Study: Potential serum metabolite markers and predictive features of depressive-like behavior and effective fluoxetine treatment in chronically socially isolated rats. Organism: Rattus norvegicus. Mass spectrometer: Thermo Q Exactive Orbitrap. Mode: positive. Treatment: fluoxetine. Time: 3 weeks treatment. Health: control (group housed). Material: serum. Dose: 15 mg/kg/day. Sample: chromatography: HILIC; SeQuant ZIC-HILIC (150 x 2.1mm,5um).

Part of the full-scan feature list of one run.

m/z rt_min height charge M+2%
102.0912 16.87 3.6e5 - -
147.1224 16.87 3.0e5 - -
524.3700 16.87 1.8e5 - -
83.0517 16.87 8.6e4 - -
137.1009 16.87 7.6e4 - -
249.0952 16.87 5.3e4 - -
291.1542 16.87 4.4e4 - -
127.0386 16.87 2.4e4 - -
518.3198 16.87 2.3e4 - -
68.0495 16.87 2.2e4 - -
148.1095 16.92 1.3e6 1 -
191.0762 16.92 1.1e6 1 -
293.2173 16.92 8.7e5 1 -
169.0943 16.92 6.8e5 - -
112.0754 16.92 5.6e5 - -
154.1231 16.92 3.6e5 - -
131.0830 16.92 3.2e5 - -
90.0943 16.92 3.2e5 - -
101.1071 16.92 3.1e5 - -
359.1629 16.92 2.2e5 - -
347.1365 16.92 2.1e5 - -
136.0997 16.92 2.0e5 - -
111.0914 16.92 1.8e5 - -
315.1992 16.92 1.6e5 - -
247.0367 16.92 1.5e5 - -
154.1296 16.92 9.9e4 - -
399.1430 16.92 9.8e4 - -
369.2482 16.92 8.9e4 - -
527.2500 16.92 8.6e4 - -
85.0649 16.92 8.6e4 - -
337.1810 16.92 8.3e4 - -
369.1183 16.92 7.9e4 - -
301.2316 16.92 7.1e4 - -
215.0870 16.92 6.9e4 - -
118.0648 16.92 6.9e4 - -
477.2691 16.92 5.8e4 - -
113.0595 16.92 5.5e4 - -
178.1222 16.92 5.1e4 - -
315.1865 16.92 4.8e4 - -
331.1639 16.92 4.7e4 - -
199.0903 16.92 4.3e4 - -
82.0650 16.92 3.8e4 - -
174.1233 16.92 3.7e4 - -
106.0649 16.92 3.4e4 - -
184.1076 16.98 1.0e5 - -
786.5960 16.98 4.1e4 - -
255.1331 16.98 3.7e4 - -
275.2068 16.98 3.4e4 - -
156.1016 16.98 3.2e4 - -
546.3510 16.98 3.2e4 - -
154.0495 16.98 3.1e4 - -
300.2009 16.98 2.4e4 - -
146.1649 17.03 8.3e5 - -
128.0704 17.03 5.0e5 - -
205.1542 17.09 4.5e5 - -
268.1623 17.09 4.1e4 - -
132.1016 17.14 1.4e6 1 -
241.1288 17.14 1.1e6 1 -
123.5940 17.14 1.7e5 - -
263.1107 17.14 9.5e4 - -
70.0651 17.20 1.4e6 1 -
90.0548 17.20 1.1e6 - -
61.0285 17.20 1.8e5 - -
204.1338 17.20 1.6e5 - -
260.1960 17.20 8.8e4 - -
187.1439 17.20 8.2e4 - -
279.2018 17.20 6.3e4 - -
279.1542 17.20 6.1e4 - -
178.0706 17.20 3.6e4 - -
345.1471 17.20 3.3e4 - -
202.1069 17.20 2.4e4 - -
146.1648 17.25 1.2e6 - -
155.0786 17.25 3.9e5 - -
134.0939 17.25 2.4e5 - -
331.1316 17.25 1.1e5 - -
97.0758 17.25 9.5e4 - -
154.0859 17.25 4.0e4 - -
139.1226 17.25 3.7e4 - -
83.0805 17.25 3.6e4 - -
201.0715 17.25 2.6e4 - -
77.0911 17.25 2.5e4 - -
137.1070 17.25 2.3e4 - -
153.1019 17.25 2.0e4 - -
164.0735 17.31 1.3e6 - -
265.1861 17.31 7.2e5 - -
102.0547 17.31 6.5e5 1 -
177.0606 17.31 5.7e5 - -
144.1380 17.31 3.9e5 - -
133.0917 17.31 2.3e5 - -
233.0212 17.31 1.6e5 - -
319.1051 17.31 1.3e5 - -
309.1504 17.31 9.5e4 - -
341.0871 17.31 6.8e4 - -
211.1411 17.31 5.8e4 - -
128.1430 17.31 5.3e4 - -
133.0896 17.31 5.2e4 - -
137.9871 17.31 4.8e4 - -
173.1282 17.31 4.3e4 - -
196.1256 17.31 3.6e4 - -
729.8502 17.31 3.4e4 - -
258.0753 17.31 3.4e4 - -
143.0812 17.31 3.2e4 - -
160.0754 17.31 3.1e4 - -
134.0809 17.31 2.3e4 - -
129.1043 17.31 2.2e4 - -
111.0438 17.31 2.2e4 - -
90.0548 17.36 1.2e6 - -
114.0660 17.36 8.0e5 - -
128.0703 17.36 7.5e5 1 -
84.0572 17.36 5.7e5 - -
130.1588 17.36 5.3e5 - -
72.0807 17.36 4.2e5 - -
244.1284 17.36 3.0e5 - -
60.0445 17.36 2.6e5 - -
133.1049 17.36 9.9e4 - -
60.0809 17.36 9.4e4 - -
83.0682 17.36 6.3e4 - -
157.0970 17.36 4.9e4 - -
246.1329 17.36 4.7e4 - -
82.0525 17.36 3.4e4 - -
633.3156 17.36 3.0e4 - -
228.1701 17.36 2.9e4 - -
202.1222 17.36 2.8e4 - -
94.0619 17.36 2.6e4 - -
85.0395 17.36 2.6e4 - -
145.1051 17.36 2.1e4 - -
163.1154 17.36 2.1e4 - -
189.0801 17.36 2.0e4 - -
105.0444 17.36 1.9e4 - -
144.9818 17.42 6.3e5 - -
153.1131 17.42 2.7e5 - -
328.3200 17.42 7.1e4 - -
105.0697 17.42 2.7e4 - -
254.0934 17.42 2.4e4 - -
127.0499 17.42 2.2e4 - -
166.0972 17.42 2.2e4 - -
140.0815 17.47 2.5e4 - -
256.2625 17.47 2.2e4 - -
238.0793 17.47 2.1e4 - -
156.0717 17.47 2.0e4 - -
213.0978 17.53 2.5e4 - -
171.0761 17.53 2.0e4 - -
144.9819 17.58 6.4e5 - -
130.1588 17.58 5.2e5 - -
141.1132 17.58 3.2e5 - -
150.0580 17.58 1.0e5 - -
195.1601 17.58 1.0e5 - -
164.9202 17.58 3.6e4 - -
112.0992 17.58 3.6e4 - -
164.0664 17.58 2.6e4 - -
151.0305 17.58 2.2e4 - -
168.1016 17.58 2.1e4 - -
148.0600 17.58 2.0e4 - -
227.0834 17.64 7.1e4 - -
145.0968 17.64 4.0e4 - -
156.0418 17.64 3.4e4 - -
170.1284 17.64 3.2e4 - -
158.0809 17.64 3.2e4 - -
136.0479 17.64 2.9e4 - -
128.9505 17.64 2.6e4 - -
152.0357 17.64 2.2e4 - -
170.0808 17.64 2.0e4 - -
354.9307 17.64 2.0e4 - -
135.0874 17.64 2.0e4 - -
146.1649 17.74 1.3e6 - -
170.1648 17.74 4.2e5 - -
60.0446 17.74 2.6e5 - -
163.1074 17.74 2.4e5 - -
520.3096 17.74 5.2e4 2 -
88.0504 17.74 4.4e4 - -
783.5686 17.74 2.0e4 - -
74.0599 17.80 6.4e5 - -
60.0558 17.80 3.8e5 - -
123.0912 17.80 4.4e4 - -
232.1174 17.80 2.7e4 - -
74.0965 17.85 1.4e6 - -
151.6253 17.91 5.2e5 2 -
302.2431 17.91 2.8e4 - -
128.0704 17.97 5.2e5 - -
189.1343 17.97 2.3e5 - -
295.1492 17.97 1.7e5 1 -
317.1310 17.97 3.0e4 - -
145.1333 18.02 2.3e4 - -
331.1466 18.13 8.4e5 1 -
291.1542 18.13 5.6e5 - -
232.1399 18.13 2.9e5 - -
353.1286 18.13 1.4e5 - -
317.1790 18.13 1.3e5 - -
273.1436 18.13 1.1e5 - -
112.1118 18.13 1.0e5 - -
189.1230 18.13 4.7e4 - -
196.0035 18.13 2.2e4 - -
139.0976 18.19 8.0e5 1 -
84.0572 18.19 4.2e5 - -
141.1132 18.19 3.0e5 - -
146.0809 18.19 2.7e5 1 -
189.0729 18.19 6.2e4 - -
75.0553 18.19 2.2e4 - -
130.1418 18.19 2.2e4 - -
90.0548 18.24 1.1e6 - -
130.1588 18.24 5.1e5 - -
122.0711 18.24 7.9e4 - -
223.1061 18.24 2.9e4 - -
582.2910 18.24 2.8e4 - -
172.0576 18.24 1.9e4 - -
117.1020 18.30 3.4e4 - -
177.0463 18.30 2.0e4 - -
144.9819 18.41 6.9e5 - -
141.1131 18.41 3.2e5 - -
129.0696 18.41 2.2e4 - -
125.0425 18.41 1.9e4 - -
130.0860 18.46 4.6e5 - -
102.0547 18.46 2.7e5 - -
168.0385 18.46 1.7e5 - -
147.1682 18.46 1.1e5 - -
202.1909 18.46 9.0e4 - -
91.0945 18.46 4.2e4 - -
140.0704 18.46 3.0e4 - -
149.0707 18.46 2.7e4 - -
75.0633 18.46 2.6e4 - -
206.1515 18.52 5.5e5 2 -
128.0703 18.52 4.5e5 - -
60.0558 18.52 3.8e5 - -
83.0554 18.52 8.5e4 - -
161.1281 18.52 5.6e4 - -
83.0694 18.52 4.7e4 - -
75.0570 18.52 2.7e4 - -
74.0964 18.58 1.5e6 - -
156.1493 18.69 2.0e5 - -
130.1337 18.74 1.9e5 - -
113.1071 18.74 5.1e4 - -
112.0391 18.80 2.5e4 - -
160.0753 18.80 1.9e4 - -
126.1023 18.85 9.6e5 1 -
117.1384 18.85 6.8e5 1 -
144.9819 18.85 6.2e5 - -
72.0807 18.85 5.3e5 - -
104.0704 18.85 2.6e5 - -
109.0758 18.85 2.4e5 - -
83.0685 18.85 5.6e4 - -
152.0258 18.85 3.6e4 - -
172.1441 18.85 3.3e4 - -
82.9448 18.85 2.6e4 - -
64.0158 18.91 9.0e5 - -
83.0400 18.91 3.9e4 - -
216.9223 18.91 3.8e4 - -
123.0912 18.91 2.9e4 - -
119.0602 18.91 2.0e4 - -
146.1649 18.96 1.5e6 - -
132.1017 18.96 1.2e6 - -
105.0421 18.96 9.4e5 - -
130.1588 18.96 5.3e5 - -
60.0446 18.96 2.5e5 - -
70.0651 18.96 1.8e5 - -
202.1070 18.96 2.6e4 - -
178.0859 18.96 2.6e4 - -
117.0656 18.96 2.0e4 - -
123.0550 19.01 6.8e5 - -
128.0703 19.01 4.5e5 - -
129.1383 19.01 2.7e5 - -
125.1071 19.01 1.3e5 - -
252.1255 19.01 6.5e4 - -
143.1540 19.01 3.4e4 - -
126.1274 19.01 2.9e4 - -
150.0910 19.01 2.5e4 - -
83.0523 19.07 6.6e4 - -
317.2176 19.07 5.9e4 - -
874.1955 19.12 2.1e5 1 -
879.9426 19.12 5.4e4 2 -
879.6890 19.12 3.9e4 1 -
874.6970 19.18 5.0e5 1 -
874.4459 19.18 4.4e5 2 -
880.1929 19.18 9.2e4 - -
171.1488 19.23 5.4e5 1 -
60.0446 19.23 2.1e5 - -
90.9765 19.23 2.1e5 - -
100.0788 19.23 3.2e4 - -
147.1619 19.23 2.3e4 - -
83.0475 19.23 2.0e4 - -
64.0159 19.29 8.3e5 - -
70.0651 19.29 1.9e5 - -
135.0025 19.29 1.4e5 - -
158.9637 19.29 8.9e4 - -
270.9768 19.29 4.1e4 - -
170.0958 19.29 2.4e4 - -
134.0598 19.29 2.3e4 - -
308.2171 19.29 2.0e4 - -
146.1649 19.34 1.4e6 - -
100.0721 19.34 4.1e4 - -
174.1597 19.34 2.3e4 - -
207.0567 19.40 7.3e5 - -
130.1588 19.40 5.7e5 - -
239.0967 19.40 5.5e4 - -
132.9869 19.40 2.7e4 - -
107.9666 19.46 5.0e4 - -
106.0860 19.46 2.0e4 - -
84.0806 19.51 9.4e5 - -
141.1131 19.51 3.0e5 - -
102.0911 19.56 2.1e5 1 -
160.1805 19.56 4.7e4 - -
218.1857 19.56 2.7e4 - -
169.0419 19.56 2.0e4 - -
230.2110 19.62 3.8e4 - -
83.0799 19.62 3.6e4 - -
209.9456 19.62 3.0e4 - -
213.9825 19.62 2.5e4 - -
222.1484 19.62 2.3e4 - -
138.0659 19.62 2.0e4 - -
182.0808 19.62 1.9e4 - -
113.9632 19.62 1.9e4 - -
132.1016 19.67 9.0e5 - -
90.0548 19.67 8.0e5 - -
123.0550 19.67 7.8e5 - -
88.0391 19.67 3.2e5 - -
194.1172 19.67 2.4e5 - -
127.0120 19.67 1.7e5 - -
112.0813 19.67 1.0e5 - -
238.1114 19.67 8.8e4 - -
232.1115 19.67 7.0e4 - -
83.0514 19.67 6.6e4 - -
80.9478 19.67 6.2e4 - -
126.0911 19.67 4.2e4 - -
158.1536 19.67 3.5e4 - -
217.1041 19.67 3.2e4 - -
520.5072 19.67 2.9e4 - -
151.0863 19.67 2.8e4 - -
238.1184 19.67 2.3e4 - -
304.1743 19.67 2.0e4 - -
133.0856 19.67 1.9e4 - -
137.1070 19.67 1.9e4 - -
88.0755 19.73 1.1e6 - -
84.0805 19.73 1.1e6 - -
90.0912 19.73 7.7e5 - -
74.0599 19.73 5.9e5 - -
84.0572 19.73 4.6e5 - -
113.0837 19.73 4.6e5 - -
102.0548 19.73 3.3e5 - -
136.0866 19.73 2.5e5 - -
215.0347 19.73 2.4e5 - -
61.0286 19.73 2.1e5 - -
285.0873 19.73 1.8e5 - -
110.0599 19.73 1.2e5 - -
217.0328 19.73 1.1e5 - -
226.9509 19.73 1.0e5 - -
158.0961 19.73 7.5e4 - -
167.0448 19.73 6.3e4 - -
134.0688 19.73 6.0e4 - -
68.0495 19.73 4.3e4 - -
238.0822 19.73 3.8e4 - -
221.0915 19.73 3.4e4 - -
128.0815 19.73 3.3e4 - -
242.0751 19.73 2.9e4 - -
72.0443 19.73 2.6e4 - -
140.1067 19.73 2.6e4 - -
146.1172 19.73 2.5e4 - -
342.3355 19.73 2.5e4 - -
174.1121 19.73 2.4e4 - -
116.0799 19.73 2.4e4 - -
145.0492 19.73 2.4e4 - -
206.0727 19.73 2.4e4 - -
376.3197 19.73 2.4e4 - -
164.1067 19.73 2.3e4 - -
121.9741 19.73 2.3e4 - -
236.1638 19.73 2.1e4 - -
188.0914 19.73 2.0e4 - -
208.1327 19.73 2.0e4 - -
167.1063 19.73 2.0e4 - -
71.0127 19.73 1.9e4 - -
188.1753 19.78 1.4e6 1 -
131.1622 19.78 6.1e4 - -
180.0652 19.78 4.9e4 - -
96.0572 19.78 3.4e4 - -
152.1067 19.78 2.6e4 - -
83.0724 19.78 2.5e4 - -
132.1016 19.84 8.8e5 - -
122.0789 19.84 7.8e4 - -
391.2832 19.84 6.5e4 - -
224.0648 19.84 2.2e4 - -
192.1015 19.84 2.1e4 - -
83.0743 19.84 1.9e4 - -
144.9818 19.89 6.2e5 - -
238.0888 19.89 7.5e4 - -
89.0707 19.89 6.9e4 - -
264.9600 19.95 3.1e4 - -
83.0578 20.00 3.6e5 - -
102.0548 20.00 2.9e5 - -
159.1488 20.00 2.4e5 - -
124.0584 20.00 5.8e4 - -
370.9562 20.00 2.5e4 - -
139.0176 20.06 1.6e6 1 -
125.9857 20.06 7.1e5 1 -
171.0052 20.06 2.2e5 - -
186.0182 20.06 1.9e5 - -
140.0012 20.06 1.9e5 - -
97.9910 20.06 1.9e5 - -
186.0069 20.06 9.4e4 - -
220.9340 20.06 5.5e4 - -
299.9694 20.06 4.9e4 - -
225.0289 20.06 4.7e4 - -
310.9853 20.06 4.6e4 - -
